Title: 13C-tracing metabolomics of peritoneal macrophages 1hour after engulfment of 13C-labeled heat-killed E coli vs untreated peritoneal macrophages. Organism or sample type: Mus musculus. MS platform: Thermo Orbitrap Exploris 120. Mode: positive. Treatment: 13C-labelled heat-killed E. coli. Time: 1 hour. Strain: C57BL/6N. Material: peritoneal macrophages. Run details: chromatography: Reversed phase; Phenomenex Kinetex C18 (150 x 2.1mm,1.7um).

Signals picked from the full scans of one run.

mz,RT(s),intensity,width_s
344.014,40,1.6e5,7
487.950,40,1.1e5,4
174.957,40,1.1e5,7
585.927,40,6.9e4,4
284.889,40,6.7e4,2
383.965,40,6.3e4,4
383.983,40,6.2e4,4
283.175,40,5.9e4,2
560.079,40,1.6e5,6
355.011,40,1.2e5,4
302.020,40,9.6e4,6
403.968,40,6.3e4,3
130.159,40,1.1e5,4
83.060,40,9.5e4,8
443.986,41,3.5e5,5
357.008,41,8.6e4,3
187.000,41,2.9e5,9
84.045,41,2.6e5,14
349.018,41,1.9e5,8
350.015,41,1.4e5,4
448.291,41,9.1e4,7
100.076,41,2.6e5,63
229.907,41,1.3e5,5
331.054,41,8.1e4,6
218.984,42,2.2e5,6
174.953,42,1.8e5,8
203.007,42,8.9e4,6
351.013,42,7.8e4,7
230.964,42,6.2e4,5
99.014,42,1.4e5,1
177.958,42,1.3e5,6
236.957,42,1.3e5,8
208.982,42,1.7e5,7
172.956,43,5.5e5,6
291.907,43,1.4e5,5
337.062,43,1.3e5,7
131.930,43,8.5e4,7
275.934,43,8.5e4,6
149.940,43,8.5e4,34
193.930,43,3.0e5,8
195.968,43,2.3e5,8
119.001,43,8.8e4,6
150.058,43,6.7e5,2
155.075,43,9.2e4,2
126.987,43,8.8e4,4
133.032,43,7.6e4,2
90.008,43,7.6e4,2
123.055,44,1.3e6,8
234.957,44,2.5e5,6
97.534,44,8.3e4,7
102.034,44,8.7e5,8
105.520,44,1.6e5,4
145.990,44,1.0e5,6
113.071,44,6.2e4,6
110.020,44,1.3e6,9
82.537,44,1.1e6,8
81.521,44,9.5e5,8
94.045,44,3.9e5,14
211.941,44,1.6e5,7
74.060,44,1.3e5,9
110.522,44,1.3e5,3
134.039,44,1.2e5,4
168.983,44,8.9e4,6
140.996,44,6.4e4,15
127.979,44,1.6e5,5
347.017,44,8.9e4,6
88.076,44,8.3e4,15
174.012,44,7.7e4,8
166.026,44,6.7e4,6
385.347,44,6.5e4,65
178.991,45,6.2e4,62
186.993,45,5.8e4,13
175.031,45,1.0e5,5
371.020,46,7.5e4,14
224.948,46,9.1e4,8
182.029,46,7.6e4,11
204.123,47,4.8e5,3
142.966,47,8.7e4,14
337.015,47,6.3e4,11
313.108,47,6.1e4,2
166.053,48,1.0e5,3
175.108,48,7.3e4,3
150.058,48,5.7e5,2
137.046,48,2.9e5,3
159.028,48,1.1e5,2
215.016,48,8.5e4,3
148.043,48,7.9e4,3
155.075,48,7.5e4,2
133.032,48,6.6e4,2
147.594,48,1.3e5,2
413.746,48,7.0e4,2
153.041,49,1.0e5,3
110.522,49,9.2e4,2
248.149,49,6.3e4,2
268.104,49,4.6e5,2
219.134,49,2.7e5,3
182.081,49,6.1e5,6
100.510,49,5.4e5,5
165.055,49,1.0e5,6
191.111,49,9.8e4,5
291.070,49,6.2e4,6
260.160,49,7.6e4,6
137.119,50,7.0e4,9
110.522,51,1.1e5,3
214.004,51,9.8e4,15
81.521,51,1.0e6,2
233.150,51,9.0e4,8
91.113,51,7.4e4,9
176.038,51,9.4e4,6
86.097,52,6.9e5,9
100.510,52,5.9e5,3
138.122,52,6.5e5,10
126.972,52,1.3e5,15
170.982,52,9.5e4,15
136.115,52,8.8e4,10
190.988,53,2.2e5,15
90.009,53,1.3e5,11
102.034,53,6.9e5,7
137.988,53,8.1e4,25
173.980,53,7.9e4,12
110.020,53,1.3e6,4
83.038,53,1.2e5,13
128.951,53,7.1e4,55
168.013,54,6.2e4,12
108.518,54,8.0e4,63
144.982,54,5.8e4,16
269.088,56,8.8e4,9
100.510,56,5.9e5,3
82.537,57,1.2e6,8
239.103,57,6.2e4,2
100.510,57,6.2e5,16
158.961,58,1.1e6,6
383.712,58,8.2e4,2
82.537,59,1.1e6,2
102.034,59,7.5e5,3
81.521,59,1.2e6,8
189.123,59,2.0e5,9
261.144,59,1.7e5,5
131.904,59,7.8e4,59
203.139,60,2.0e5,7
322.107,60,1.3e5,6
513.262,60,8.0e4,12
232.980,60,2.1e5,7
173.078,60,1.1e5,10
218.139,60,7.1e4,4
102.034,60,8.0e5,2
84.081,62,8.6e5,18
269.113,62,7.2e4,5
102.034,63,8.0e5,4
81.521,63,1.2e6,2
253.118,65,3.2e5,9
94.045,66,3.8e5,12
81.521,66,1.2e6,2
102.034,66,8.5e5,8
99.531,67,5.7e5,67
282.910,67,7.5e4,52
81.521,68,1.3e6,3
92.522,68,7.6e4,39
145.035,68,9.4e4,53
110.542,69,1.4e5,59
82.537,69,1.3e6,7
91.028,69,2.3e5,59
217.155,70,7.5e4,12
73.532,70,1.9e5,56
370.355,71,1.1e5,67
143.040,71,9.5e4,56
130.967,72,2.2e5,42
171.993,72,3.3e5,43
81.521,73,1.3e6,3
97.515,73,4.1e5,38
102.034,73,7.0e5,7
83.086,73,6.1e4,13
121.065,73,1.6e5,56
130.008,73,9.2e4,59
83.038,74,1.2e5,11
150.014,74,8.5e4,58
148.019,74,7.3e4,56
70.013,74,5.6e5,53
71.029,74,9.2e4,12
99.513,75,1.3e6,1
114.074,76,9.1e4,48
82.537,76,1.2e6,2
119.086,77,3.0e5,61
83.536,77,1.6e5,57
81.521,78,1.2e6,2
82.537,78,1.2e6,5
79.018,79,9.7e5,38
100.510,79,5.9e5,3
87.081,79,2.8e5,39
175.116,79,1.8e5,19
101.096,79,1.6e5,53
166.086,80,1.2e6,21
83.038,80,1.3e5,8
81.521,80,1.1e6,3
88.023,80,1.6e5,56
148.977,80,2.7e5,40
128.019,80,6.8e4,55
110.020,81,1.3e6,6
120.081,81,1.5e5,20
100.510,81,6.1e5,3
167.090,81,1.3e5,19
87.004,81,3.9e5,54
84.081,81,8.4e5,32
151.035,81,1.5e5,60
223.064,81,1.3e5,51
114.972,82,1.7e5,50
120.024,82,6.5e4,55
102.034,82,7.0e5,4
176.013,82,1.4e5,56
128.904,82,7.7e4,56
139.963,83,6.2e4,56
100.510,83,5.5e5,4
100.014,83,1.1e5,59
90.009,83,1.9e5,49
81.521,84,1.2e6,5
125.986,84,3.2e5,63
161.970,84,6.2e4,56
79.018,84,9.3e5,16
158.003,85,5.0e5,58
184.961,85,5.9e4,39
143.997,85,1.6e5,63
162.998,87,7.0e4,34
159.965,87,7.7e4,42
186.956,87,7.8e5,32
81.521,88,1.2e6,2
254.949,88,7.1e4,33
159.969,88,5.5e5,57
131.974,88,3.2e5,58
81.521,89,1.1e6,2
100.510,90,5.8e5,5
82.537,90,1.2e6,21
249.127,90,6.3e4,8
81.521,91,1.1e6,1
83.038,91,1.1e5,7
219.134,91,3.5e5,11
183.988,91,6.1e4,59
101.509,91,9.9e4,56
81.521,92,1.0e6,2
246.145,92,6.6e4,12
236.939,92,1.3e5,39
276.897,92,5.9e4,29
81.521,93,1.0e6,4
100.510,94,5.9e5,14
200.972,94,1.9e5,58
83.038,94,8.9e4,11
130.905,95,6.3e4,57
156.966,96,1.4e5,39
176.972,97,5.9e5,41
186.956,98,8.6e5,10
204.967,98,1.4e5,37
260.160,98,8.9e4,7
199.988,98,3.1e5,44
102.128,98,2.2e5,4
194.118,99,3.1e5,2
720.389,99,2.9e5,1
719.887,99,1.5e5,1
719.385,99,9.3e4,1
757.412,99,3.9e5,1
756.409,99,2.0e5,1
210.112,99,9.6e4,2
223.108,100,6.8e5,2
237.123,100,2.8e5,2
281.150,100,9.9e4,2
196.097,100,8.6e4,2
203.139,100,5.8e5,3
189.123,100,1.5e5,2
173.078,100,1.4e5,2
233.150,100,5.9e5,2
247.111,100,6.3e4,2
247.129,101,4.1e5,2
243.183,101,1.0e5,1
166.086,101,8.9e4,5
395.219,101,8.5e4,1
286.176,101,5.9e4,1
261.144,101,4.2e5,1
243.134,101,2.5e5,1
256.850,101,1.2e5,1
680.926,101,1.2e6,1
661.203,101,1.1e6,1
681.356,101,1.0e6,1
662.919,101,9.7e5,1
578.302,101,9.1e5,1
662.775,101,9.0e5,1
660.487,101,8.5e5,1
770.400,101,7.9e5,1
773.070,101,7.2e5,1
578.428,101,7.1e5,1
679.210,101,6.9e5,1
679.067,101,6.5e5,1
772.903,101,6.2e5,1
792.077,101,6.1e5,1
662.632,101,5.9e5,1
578.177,101,5.8e5,1
663.062,101,5.2e5,1
578.553,101,5.2e5,1
596.187,101,4.9e5,1
661.346,101,4.8e5,1
678.924,101,4.7e5,1
679.354,101,4.3e5,1
792.412,101,4.1e5,1
791.911,101,3.7e5,1
606.321,101,3.3e5,1
924.680,101,3.3e5,1
679.497,101,3.2e5,1
580.179,101,3.2e5,1
924.881,101,3.1e5,1
580.054,101,2.9e5,1
772.736,101,2.8e5,1
662.489,101,2.6e5,1
663.348,101,2.0e5,1
925.081,101,1.9e5,1
749.391,101,1.7e5,1
580.305,101,1.3e5,1
300.192,101,1.2e5,1
671.065,101,1.2e5,1
195.123,101,1.1e5,1
326.207,101,6.3e4,3
681.212,101,1.3e6,1
794.413,101,1.2e6,1
81.521,101,1.1e6,15
794.246,101,8.7e5,1
646.914,101,7.8e5,1
566.050,101,7.1e5,1
681.499,101,5.2e5,1
596.062,101,4.6e5,1
648.629,101,3.5e5,1
648.773,101,3.4e5,1
794.079,101,3.4e5,1
681.642,101,2.8e5,1
217.105,101,2.6e5,1
706.535,101,1.7e5,1
706.368,101,1.5e5,1
679.640,101,1.4e5,1
792.746,101,1.0e5,1
232.154,101,9.7e4,1
594.686,101,9.3e4,1
649.201,101,6.7e4,1
673.209,101,6.1e4,1
192.138,102,7.6e4,2
229.155,102,1.2e6,1
253.118,102,7.2e5,1
280.129,102,4.9e5,1
235.111,102,2.2e5,1
298.097,102,1.3e5,1
240.192,102,8.1e4,2
223.108,102,5.1e5,1
294.145,102,4.8e5,1
239.149,102,4.8e5,1
261.131,102,4.6e5,1
267.134,103,1.2e6,1
294.861,103,4.0e5,1
262.119,103,1.1e5,2
74.096,103,8.3e4,2
150.128,103,5.8e4,3
237.123,103,9.0e5,1
216.134,103,8.4e5,1
99.081,103,7.1e5,2
199.107,103,4.6e5,1
295.129,103,4.0e5,1
281.113,103,3.1e5,1
517.278,103,3.0e5,1
277.118,103,1.6e5,1
275.160,103,1.4e5,1
275.110,103,1.4e5,1
84.081,103,1.1e6,2
217.155,103,3.9e5,1
300.199,103,2.8e5,1
242.207,103,1.8e5,2
271.845,103,8.3e4,1
227.125,103,6.3e4,4
157.084,103,3.8e5,2
283.175,103,3.2e5,1
305.157,103,2.5e5,1
115.076,103,1.2e5,8
328.094,103,7.3e4,1
344.228,104,5.2e5,2
135.102,104,1.7e5,2
327.201,104,1.7e5,2
265.675,104,1.4e5,1
302.207,104,1.4e5,2
183.099,104,1.3e5,1
201.008,104,1.1e5,32
225.110,104,8.4e4,6
306.146,104,7.3e4,1
143.107,104,6.2e4,3
180.102,104,1.0e6,1
295.165,104,7.6e5,1
349.183,104,2.1e5,2
276.134,104,8.3e4,2
158.096,104,7.8e4,2
265.155,104,9.7e5,1
769.152,104,3.3e5,1
769.244,104,3.1e5,1
705.140,104,3.0e5,1
769.334,104,2.8e5,1
705.390,104,2.5e5,1
846.168,104,1.5e5,1
358.207,104,9.7e4,2
328.223,104,5.8e4,1
848.818,104,6.1e5,1
